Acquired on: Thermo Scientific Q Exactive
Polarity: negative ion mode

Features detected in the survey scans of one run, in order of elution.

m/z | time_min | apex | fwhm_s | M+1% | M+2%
106.041 | 15.60 | 2.9e5 | 2 | - | -
125.900 | 15.61 | 4.0e5 | 49 | - | -
74.025 | 15.61 | 4.2e5 | 3 | - | -
97.000 | 15.62 | 7.1e5 | 3 | - | -
96.933 | 15.64 | 2.7e5 | 6 | - | -
96.961 | 15.64 | 1.0e6 | 32 | - | -
96.939 | 15.64 | 7.8e5 | 6 | - | -
132.982 | 15.65 | 1.9e5 | 135 | - | -
96.940 | 15.66 | 6.4e5 | 2 | - | -
74.025 | 15.66 | 4.1e5 | 2 | - | -
97.006 | 15.66 | 2.7e5 | 5 | - | -
97.001 | 15.68 | 3.7e5 | 3 | - | -
96.933 | 15.70 | 2.6e5 | 2 | - | -
119.017 | 15.70 | 1.2e6 | 7 | - | -
96.939 | 15.75 | 8.6e5 | 5 | - | -
74.025 | 15.76 | 4.2e5 | 10 | - | -
97.007 | 15.78 | 2.8e5 | 6 | - | -
96.961 | 15.80 | 1.4e6 | 64 | - | -
106.041 | 15.80 | 2.6e5 | 2 | - | -
119.017 | 15.81 | 1.1e6 | 6 | - | -
96.933 | 15.81 | 3.2e5 | 2 | - | -
197.895 | 15.81 | 2.9e5 | 67 | - | -
97.006 | 15.83 | 3.1e5 | 2 | - | -
74.025 | 15.85 | 4.0e5 | 2 | - | -
97.006 | 15.86 | 3.3e5 | 1 | - | -
96.932 | 15.86 | 2.5e5 | 1 | - | -
97.000 | 15.88 | 9.7e5 | 4 | - | -
96.939 | 15.88 | 9.5e5 | 6 | - | -
96.933 | 15.89 | 3.3e5 | 3 | - | -
97.006 | 15.90 | 3.4e5 | 2 | - | -
119.017 | 15.91 | 1.1e6 | 6 | - | -
254.959 | 15.91 | 2.1e5 | 71 | - | -
97.006 | 15.92 | 3.3e5 | 3 | - | -
106.041 | 15.92 | 2.9e5 | 1 | - | -
122.033 | 15.93 | 2.2e5 | 9 | - | -
97.000 | 15.95 | 9.9e5 | 11 | - | -
87.009 | 15.95 | 6.6e5 | 146 | - | -
96.939 | 15.96 | 1.0e6 | 5 | - | -
96.933 | 15.96 | 3.5e5 | 5 | - | -
292.924 | 15.97 | 1.2e6 | 43 | - | -
97.000 | 15.97 | 9.9e5 | 3 | - | -
125.900 | 15.97 | 2.3e5 | 7 | - | -
97.006 | 15.98 | 3.5e5 | 2 | - | -
98.974 | 15.99 | 5.6e5 | 68 | - | -
96.999 | 15.99 | 2.2e5 | 2 | - | -
119.017 | 16.00 | 1.1e6 | 3 | - | -
96.933 | 16.01 | 3.6e5 | 2 | - | -
97.001 | 16.01 | 8.8e5 | 3 | - | -
96.940 | 16.02 | 8.5e5 | 2 | - | -
96.933 | 16.02 | 3.2e5 | 3 | - | -
96.939 | 16.04 | 1.0e6 | 2 | - | -
98.972 | 16.04 | 4.0e5 | 29 | - | -
96.933 | 16.04 | 3.5e5 | 2 | - | -
75.009 | 16.05 | 1.2e6 | 206 | - | -
97.006 | 16.05 | 3.4e5 | 3 | - | -
390.901 | 16.05 | 1.9e5 | 34 | - | -
119.017 | 16.07 | 1.1e6 | 4 | - | -
125.900 | 16.07 | 2.0e5 | 3 | - | -
97.000 | 16.09 | 1.0e6 | 4 | - | -
92.975 | 16.09 | 2.6e5 | 44 | - | -
97.006 | 16.09 | 3.4e5 | 4 | - | -
96.933 | 16.11 | 3.4e5 | 3 | - | -
97.001 | 16.13 | 8.5e5 | 1 | - | -
125.900 | 16.13 | 2.1e5 | 4 | - | -
96.933 | 16.13 | 3.4e5 | 5 | - | -
334.880 | 16.13 | 3.1e5 | 60 | - | -
412.883 | 16.14 | 3.1e5 | 54 | - | -
96.939 | 16.15 | 9.8e5 | 7 | - | -
97.006 | 16.15 | 3.4e5 | 7 | - | -
97.000 | 16.15 | 9.4e5 | 3 | - | -
74.025 | 16.16 | 4.2e5 | 12 | - | -
96.999 | 16.17 | 2.0e5 | 2 | - | -
96.932 | 16.17 | 2.9e5 | 2 | - | -
97.006 | 16.18 | 3.2e5 | 7 | - | -
119.017 | 16.20 | 1.2e6 | 4 | - | -
222.135 | 16.22 | 3.9e5 | 27 | 11 | -
122.033 | 16.24 | 2.3e5 | 4 | 11 | -
97.007 | 16.25 | 2.6e5 | 2 | - | -
97.000 | 16.26 | 8.6e5 | 3 | - | -
115.040 | 16.27 | 1.0e6 | 348 | - | -
97.000 | 16.28 | 8.6e5 | 3 | - | -
74.025 | 16.30 | 4.0e5 | 10 | - | -
97.000 | 16.32 | 7.4e5 | 3 | - | -
96.939 | 16.33 | 8.4e5 | 3 | - | -
254.914 | 16.33 | 9.8e5 | 76 | - | -
97.000 | 16.37 | 7.7e5 | 4 | - | -
74.025 | 16.39 | 3.7e5 | 15 | - | -
96.939 | 16.42 | 7.6e5 | 3 | - | -
96.940 | 16.44 | 5.4e5 | 2 | - | -
96.933 | 16.45 | 2.7e5 | 3 | - | -
97.000 | 16.45 | 7.4e5 | 5 | - | -
97.006 | 16.47 | 2.6e5 | 4 | - | -
96.940 | 16.49 | 2.8e5 | 2 | - | -
96.933 | 16.49 | 2.6e5 | 4 | - | -
96.939 | 16.50 | 7.3e5 | 5 | - | -
96.933 | 16.50 | 2.4e5 | 2 | - | -
96.940 | 16.52 | 2.4e5 | 2 | - | -
97.006 | 16.53 | 2.3e5 | 2 | - | -
97.000 | 16.53 | 7.0e5 | 3 | - | -
96.933 | 16.54 | 2.5e5 | 2 | - | -
314.881 | 16.55 | 3.3e5 | 34 | - | -
97.000 | 16.57 | 6.7e5 | 3 | - | -
274.873 | 16.57 | 3.9e5 | 31 | - | -
97.006 | 16.58 | 2.3e5 | 3 | - | -
96.932 | 16.59 | 2.1e5 | 2 | - | -
96.933 | 16.61 | 2.3e5 | 2 | - | -
74.025 | 16.63 | 3.4e5 | 3 | - | -
97.001 | 16.64 | 5.7e5 | 2 | - | -
97.006 | 16.64 | 2.2e5 | 3 | - | -
120.035 | 16.65 | 4.4e5 | 174 | 3 | -
106.041 | 16.67 | 7.4e5 | 2 | 5 | -
156.005 | 16.67 | 3.2e5 | 189 | - | -
252.925 | 16.67 | 3.0e5 | 26 | - | -
97.007 | 16.67 | 2.1e5 | 4 | - | -
95.980 | 16.68 | 4.0e5 | 56 | - | -
195.906 | 16.69 | 2.7e5 | 24 | 12 | -
96.933 | 16.69 | 2.2e5 | 5 | - | -
96.939 | 16.71 | 6.3e5 | 12 | - | -
194.906 | 16.71 | 1.5e6 | 25 | - | -
272.884 | 16.72 | 2.7e5 | 21 | - | -
122.034 | 16.72 | 2.1e5 | 1 | 12 | -
76.970 | 16.73 | 3.0e5 | 29 | - | -
97.007 | 16.73 | 2.0e5 | 2 | - | -
122.033 | 16.74 | 2.3e5 | 6 | - | -
156.998 | 16.76 | 4.8e5 | 182 | - | -
141.070 | 16.76 | 4.4e5 | 2 | - | -
97.000 | 16.77 | 5.8e5 | 2 | - | -
235.954 | 16.77 | 3.6e5 | 3 | - | -
140.965 | 16.78 | 5.9e5 | 2 | - | -
96.977 | 16.78 | 2.4e5 | 8 | - | -
96.939 | 16.78 | 5.5e5 | 2 | - | -
96.933 | 16.78 | 1.9e5 | 7 | - | -
97.001 | 16.79 | 5.3e5 | 1 | - | -
156.001 | 16.79 | 7.3e5 | 193 | - | -
74.025 | 16.80 | 3.4e5 | 11 | - | -
119.017 | 16.81 | 1.5e6 | 36 | - | -
116.973 | 16.81 | 4.4e5 | 2 | - | -
83.025 | 16.81 | 2.9e5 | 42 | - | -
117.019 | 16.82 | 2.4e5 | 9 | - | -
120.038 | 16.83 | 5.7e5 | 359 | - | -
122.034 | 16.83 | 2.0e5 | 2 | - | -
100.986 | 16.83 | 7.5e5 | 3 | - | -
134.973 | 16.83 | 2.4e5 | 6 | - | -
157.006 | 16.83 | 1.9e5 | 64 | - | -
96.939 | 16.84 | 4.5e5 | 3 | - | -
141.080 | 16.84 | 1.1e6 | 3 | - | -
140.952 | 16.84 | 1.1e6 | 1 | - | -
144.976 | 16.84 | 5.3e5 | 12 | - | -
298.932 | 16.85 | 7.0e5 | 10 | - | -
188.939 | 16.85 | 3.3e5 | 6 | - | -
98.974 | 16.85 | 3.2e5 | 5 | - | -
220.945 | 16.85 | 3.0e5 | 7 | - | -
162.960 | 16.85 | 7.6e5 | 7 | - | -
87.009 | 16.85 | 5.4e5 | 8 | - | -
101.024 | 16.85 | 5.1e5 | 16 | - | -
240.947 | 16.85 | 3.8e5 | 8 | - | -
105.989 | 16.86 | 9.0e5 | 2 | - | -
100.986 | 16.86 | 8.4e5 | 2 | - | -
228.932 | 16.86 | 2.8e5 | 6 | - | -
96.940 | 16.87 | 3.9e5 | 2 | - | -
97.001 | 16.87 | 2.9e5 | 6 | - | -
106.041 | 16.87 | 1.4e6 | 1 | - | -
116.973 | 16.87 | 1.1e6 | 4 | - | -
83.025 | 16.87 | 6.2e5 | 4 | - | -
140.888 | 16.87 | 3.6e5 | 5 | - | -
109.041 | 16.87 | 2.1e5 | 9 | - | -
96.939 | 16.88 | 2.8e5 | 6 | - | -
158.939 | 16.88 | 2.8e5 | 3 | - | -
92.975 | 16.88 | 2.1e5 | 9 | - | -
129.056 | 16.88 | 5.8e5 | 16 | - | -
310.935 | 16.88 | 3.8e5 | 7 | - | -
302.948 | 16.88 | 2.8e5 | 7 | - | -
270.943 | 16.89 | 9.0e5 | 7 | - | -
276.950 | 16.89 | 2.9e5 | 11 | - | -
306.919 | 16.89 | 1.9e5 | 6 | - | -
262.955 | 16.89 | 8.3e5 | 10 | 5 | -
258.987 | 16.89 | 6.3e5 | 12 | - | -
232.979 | 16.89 | 4.3e5 | 6 | - | -
320.914 | 16.89 | 2.2e5 | 7 | - | -
172.958 | 16.90 | 1.4e6 | 6 | - | -
352.946 | 16.90 | 1.1e6 | 8 | - | -
100.986 | 16.90 | 7.2e5 | 5 | - | -
156.998 | 16.90 | 5.2e5 | 17 | - | -
74.025 | 16.90 | 3.2e5 | 11 | - | -
402.917 | 16.90 | 2.0e5 | 6 | - | -
101.981 | 16.90 | 8.0e5 | 3 | - | -
388.922 | 16.90 | 2.2e5 | 4 | - | -
436.928 | 16.90 | 1.9e5 | 4 | - | -
330.964 | 16.91 | 2.4e5 | 6 | - | -
73.029 | 16.91 | 4.6e5 | 20 | - | -
299.006 | 16.91 | 2.8e5 | 11 | - | -
384.951 | 16.91 | 2.4e5 | 7 | - | -
145.971 | 16.91 | 2.3e5 | 3 | - | -
392.938 | 16.91 | 2.1e5 | 6 | - | -
119.017 | 16.92 | 1.5e6 | 2 | - | -
380.935 | 16.92 | 4.5e5 | 8 | - | -
154.947 | 16.92 | 3.9e5 | 6 | - | -
235.954 | 16.92 | 2.4e5 | 3 | - | -
196.984 | 16.92 | 3.7e5 | 14 | - | -
242.965 | 16.92 | 2.3e5 | 9 | - | -
100.010 | 16.93 | 5.4e5 | 19 | - | -
82.003 | 16.93 | 3.1e5 | 6 | - | -
434.949 | 16.93 | 8.8e5 | 10 | - | -
344.959 | 16.93 | 6.9e5 | 12 | - | -
304.940 | 16.93 | 5.3e5 | 9 | - | -
196.994 | 16.93 | 4.5e5 | 7 | - | -
180.931 | 16.93 | 2.9e5 | 6 | - | -
470.925 | 16.93 | 1.9e5 | 6 | - | -
166.994 | 16.93 | 1.8e5 | 8 | - | -
200.955 | 16.94 | 8.1e5 | 20 | - | -
287.977 | 16.94 | 2.0e5 | 6 | - | -
240.992 | 16.94 | 1.8e5 | 4 | - | -
181.086 | 16.95 | 3.3e5 | 6 | - | -
412.967 | 16.95 | 3.3e5 | 8 | - | -
305.197 | 16.95 | 4.8e5 | 5 | - | -
179.976 | 16.95 | 2.7e5 | 16 | - | -
466.954 | 16.95 | 2.2e5 | 5 | - | -
141.235 | 16.96 | 2.3e5 | 2 | - | -
166.984 | 16.97 | 7.1e5 | 9 | - | -
304.849 | 16.97 | 4.0e5 | 2 | - | -
136.991 | 16.97 | 2.8e5 | 61 | - | -
223.129 | 16.97 | 1.1e6 | 3 | - | -
120.035 | 16.98 | 4.9e5 | 17 | - | -
720.950 | 16.98 | 2.4e5 | 10 | - | -
387.274 | 16.98 | 2.2e5 | 3 | - | -
222.913 | 16.98 | 1.3e6 | 2 | - | -
304.852 | 16.98 | 7.4e5 | 5 | - | -
140.888 | 16.98 | 7.4e5 | 4 | - | -
329.988 | 16.98 | 6.9e5 | 21 | 33 | -
386.781 | 16.98 | 3.3e5 | 4 | - | -
638.948 | 16.98 | 3.0e5 | 10 | - | -
283.961 | 16.98 | 2.9e5 | 10 | - | -
344.811 | 16.98 | 1.8e5 | 6 | - | -
138.988 | 16.99 | 2.6e5 | 3 | - | -
227.005 | 16.99 | 3.9e5 | 6 | - | -
120.020 | 16.99 | 2.9e5 | 5 | - | -
134.047 | 16.99 | 2.3e5 | 207 | - | -
122.025 | 16.99 | 1.9e5 | 19 | - | -
122.022 | 17.00 | 7.8e5 | 29 | - | -
516.952 | 17.00 | 7.5e5 | 13 | - | -
384.951 | 17.00 | 2.8e5 | 1 | - | -
483.966 | 17.00 | 2.8e5 | 9 | - | -
345.220 | 17.00 | 1.8e5 | 1 | - | -
598.955 | 17.00 | 8.8e5 | 20 | - | -
121.014 | 17.00 | 2.7e5 | 7 | - | -
704.920 | 17.00 | 2.3e5 | 2 | - | -
463.969 | 17.01 | 5.0e5 | 8 | - | -
171.028 | 17.01 | 2.3e5 | 16 | - | -
548.957 | 17.01 | 2.1e5 | 3 | - | -
82.003 | 17.01 | 4.6e5 | 4 | - | -
262.877 | 17.01 | 2.7e5 | 2 | - | -
197.049 | 17.02 | 8.4e5 | 10 | - | -
494.970 | 17.02 | 5.2e5 | 14 | - | -
386.781 | 17.02 | 4.9e5 | 2 | - | -
180.038 | 17.02 | 4.6e5 | 11 | - | -
98.975 | 17.02 | 2.8e5 | 2 | - | -
137.028 | 17.02 | 2.3e5 | 7 | - | -
248.986 | 17.02 | 2.3e5 | 12 | - | -
201.020 | 17.02 | 2.2e5 | 6 | - | -
628.967 | 17.02 | 2.0e5 | 2 | - | -
522.956 | 17.02 | 2.0e5 | 3 | - | -
307.003 | 17.02 | 1.9e5 | 2 | - | -
468.703 | 17.02 | 1.9e5 | 3 | - | -
576.973 | 17.02 | 7.0e5 | 21 | - | -
468.946 | 17.02 | 6.0e5 | 24 | - | -
386.943 | 17.02 | 5.6e5 | 16 | - | -
681.960 | 17.02 | 3.0e5 | 3 | - | -
475.950 | 17.02 | 2.2e5 | 2 | - | -
248.997 | 17.02 | 2.0e5 | 5 | - | -
566.471 | 17.02 | 1.9e5 | 2 | - | -
182.013 | 17.03 | 1.3e6 | 65 | - | -
180.042 | 17.03 | 4.7e5 | 10 | - | -
225.995 | 17.03 | 4.1e5 | 8 | - | -
140.009 | 17.03 | 1.9e5 | 5 | - | -
331.000 | 17.03 | 1.9e5 | 9 | - | -
305.232 | 17.03 | 3.2e5 | 5 | - | -
221.031 | 17.03 | 2.6e5 | 4 | - | -
780.503 | 17.03 | 1.9e5 | 2 | - | -
222.891 | 17.04 | 6.3e5 | 6 | - | -
120.017 | 17.04 | 4.9e5 | 7 | - | -
83.025 | 17.04 | 3.4e5 | 1 | - | -
424.982 | 17.04 | 2.9e5 | 4 | - | -
263.149 | 17.04 | 2.7e5 | 3 | - | -
604.474 | 17.04 | 2.5e5 | 1 | - | -
688.945 | 17.04 | 2.3e5 | 3 | - | -
422.969 | 17.04 | 2.2e5 | 2 | - | -
203.033 | 17.04 | 2.1e5 | 6 | - | -
78.959 | 17.04 | 1.5e6 | 4 | - | -
305.195 | 17.04 | 1.3e6 | 3 | 7 | -
387.273 | 17.04 | 6.4e5 | 3 | - | -
82.003 | 17.04 | 5.1e5 | 4 | - | -
471.985 | 17.04 | 4.8e5 | 3 | - | -
557.953 | 17.04 | 4.6e5 | 4 | - | -
87.009 | 17.04 | 4.6e5 | 14 | - | -
265.075 | 17.04 | 4.1e5 | 9 | - | -
304.816 | 17.04 | 4.1e5 | 3 | - | -
181.087 | 17.04 | 3.1e5 | 4 | - | -
464.471 | 17.04 | 2.5e5 | 2 | - | -
469.356 | 17.04 | 2.4e5 | 4 | - | -
386.731 | 17.04 | 2.2e5 | 2 | - | -
696.933 | 17.04 | 2.1e5 | 2 | - | -
551.975 | 17.04 | 2.1e5 | 5 | - | -
105.038 | 17.05 | 5.5e5 | 13 | - | -
307.998 | 17.05 | 3.9e5 | 10 | - | -
698.999 | 17.05 | 3.1e5 | 2 | - | -
524.968 | 17.05 | 2.9e5 | 3 | - | -
510.974 | 17.05 | 2.1e5 | 4 | - | -
615.956 | 17.05 | 2.0e5 | 2 | - | -
587.963 | 17.05 | 2.0e5 | 3 | - | -
345.221 | 17.05 | 1.9e5 | 4 | - | -
139.729 | 17.05 | 1.9e5 | 6 | - | -
529.969 | 17.06 | 2.5e5 | 3 | - | -
884.957 | 17.06 | 2.2e5 | 13 | - | -
210.000 | 17.06 | 2.6e5 | 2 | - | -
504.971 | 17.07 | 9.7e5 | 5 | - | -
106.041 | 17.07 | 7.2e5 | 3 | - | -
340.990 | 17.07 | 2.4e5 | 3 | - | -
763.463 | 17.07 | 2.4e5 | 2 | 125 | -
83.025 | 17.07 | 2.2e5 | 3 | - | -
602.977 | 17.07 | 2.1e5 | 4 | - | -
804.464 | 17.07 | 2.0e5 | 4 | - | -
700.954 | 17.07 | 1.9e5 | 2 | - | -
118.970 | 17.07 | 9.5e5 | 12 | - | -
180.932 | 17.07 | 3.1e5 | 8 | - | -
101.011 | 17.07 | 2.8e5 | 2 | - | -
616.995 | 17.07 | 2.8e5 | 2 | - | -
550.950 | 17.08 | 6.1e5 | 23 | - | -
305.229 | 17.08 | 5.0e5 | 5 | - | -
183.014 | 17.08 | 4.1e5 | 4 | - | -
451.987 | 17.08 | 3.3e5 | 2 | - | -
262.876 | 17.08 | 3.1e5 | 7 | - | -
344.810 | 17.08 | 2.6e5 | 5 | - | -
751.975 | 17.08 | 2.6e5 | 2 | - | -
125.993 | 17.08 | 2.2e5 | 1 | - | -
223.149 | 17.08 | 6.9e5 | 2 | - | -
717.965 | 17.08 | 3.6e5 | 3 | - | -
903.506 | 17.08 | 2.0e5 | 3 | - | -
557.953 | 17.09 | 4.2e5 | 1 | - | -
143.999 | 17.09 | 2.9e5 | 3 | - | -
227.087 | 17.09 | 2.4e5 | 2 | - | -
387.322 | 17.09 | 2.4e5 | 3 | - | -
295.089 | 17.09 | 5.3e5 | 12 | - | -
142.322 | 17.09 | 2.3e5 | 3 | - | -
82.003 | 17.10 | 5.1e5 | 1 | - | -
604.516 | 17.10 | 4.2e5 | 2 | - | -
459.096 | 17.10 | 3.9e5 | 5 | - | -
468.701 | 17.10 | 3.8e5 | 8 | - | -
544.941 | 17.10 | 2.7e5 | 2 | - | -
659.979 | 17.10 | 2.6e5 | 2 | - | -
555.015 | 17.10 | 2.1e5 | 2 | - | -
304.852 | 17.10 | 1.6e6 | 9 | - | -
411.992 | 17.10 | 1.2e6 | 30 | - | -
386.781 | 17.10 | 8.1e5 | 9 | - | -
222.893 | 17.10 | 7.5e5 | 5 | - | -
304.820 | 17.10 | 6.2e5 | 5 | - | -
595.492 | 17.10 | 3.9e5 | 1 | - | -
386.734 | 17.10 | 3.2e5 | 2 | - | -
541.099 | 17.10 | 2.2e5 | 7 | - | -
545.973 | 17.11 | 1.5e6 | 14 | - | -
565.969 | 17.11 | 4.9e5 | 3 | - | -
554.991 | 17.11 | 4.1e5 | 6 | - | -
727.521 | 17.11 | 3.8e5 | 4 | - | -
389.006 | 17.11 | 3.7e5 | 7 | - | -
885.966 | 17.11 | 3.0e5 | 2 | - | -
681.459 | 17.11 | 2.9e5 | 3 | - | -
223.148 | 17.12 | 7.9e5 | 3 | - | -
746.987 | 17.12 | 4.9e5 | 2 | - | -
669.969 | 17.12 | 3.9e5 | 2 | - | -
802.954 | 17.12 | 3.7e5 | 4 | - | -
283.962 | 17.12 | 2.9e5 | 2 | - | -
636.465 | 17.13 | 2.4e5 | 3 | - | -
727.966 | 17.13 | 2.4e5 | 2 | - | -
342.979 | 17.14 | 1.6e6 | 57 | 6 | -
658.976 | 17.14 | 1.1e6 | 26 | - | -
606.971 | 17.14 | 4.5e5 | 5 | - | -
630.960 | 17.14 | 3.0e5 | 5 | - | -
591.993 | 17.14 | 2.4e5 | 3 | - | -
512.958 | 17.14 | 2.1e5 | 2 | - | -
386.738 | 17.14 | 3.5e5 | 2 | - | -
837.982 | 17.14 | 2.9e5 | 2 | - | -
222.892 | 17.15 | 8.5e5 | 3 | - | -
628.477 | 17.15 | 7.2e5 | 7 | - | -
554.490 | 17.15 | 4.9e5 | 7 | - | -
377.092 | 17.15 | 3.8e5 | 9 | - | -
534.980 | 17.15 | 3.3e5 | 2 | - | -
443.997 | 17.15 | 2.5e5 | 2 | - | -
740.978 | 17.15 | 8.5e5 | 8 | - | -
635.992 | 17.15 | 8.1e5 | 2 | 36 | -
304.818 | 17.15 | 7.5e5 | 4 | - | -
82.003 | 17.15 | 6.7e5 | 3 | - | -
541.979 | 17.15 | 5.0e5 | 4 | - | -
521.969 | 17.15 | 4.8e5 | 2 | - | -
799.967 | 17.15 | 4.3e5 | 3 | - | -
779.962 | 17.15 | 3.0e5 | 1 | - | -
263.148 | 17.15 | 2.9e5 | 6 | - | -
610.970 | 17.16 | 1.2e6 | 45 | - | -
480.968 | 17.16 | 3.9e5 | 3 | - | -
505.473 | 17.16 | 3.3e5 | 4 | - | -
820.963 | 17.16 | 2.8e5 | 2 | - | -
643.978 | 17.16 | 2.1e5 | 3 | - | -
